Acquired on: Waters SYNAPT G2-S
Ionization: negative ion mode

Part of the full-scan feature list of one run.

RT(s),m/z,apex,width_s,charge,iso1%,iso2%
849,410.784,2.4e2,48,-,-,-
849,673.674,2.2e2,36,-,-,-
849,346.801,2.2e2,36,-,-,-
853,543.823,3.5e2,41,-,-,-
853,376.878,2.7e2,28,-,-,-
853,582.771,2.7e2,31,-,-,-
853,385.874,2.4e2,59,-,-,-
853,699.700,2.0e2,28,-,-,-
853,291.863,2.0e2,31,-,-,-
853,331.861,1.6e2,33,-,-,-
856,273.890,4.7e2,28,-,-,-
856,272.881,4.5e2,51,-,-,-
856,398.865,2.8e2,36,-,-,-
856,303.845,1.8e2,60,-,-,-
856,231.869,1.5e2,32,-,-,-
856,341.845,1.3e2,28,-,-,-
856,113.989,1.2e2,41,-,-,-
861,241.883,6.6e2,59,-,-,-
861,328.903,3.4e2,28,-,-,-
861,225.869,1.6e2,24,-,-,-
861,495.848,1.5e2,47,-,-,-
864,162.984,1.2e2,52,-,-,-
869,394.888,2.2e2,28,-,-,-
869,332.849,1.5e2,36,-,-,-
869,234.873,1.1e2,24,-,-,-
872,237.871,1.6e2,28,-,-,-
880,245.895,3.8e2,20,-,-,-
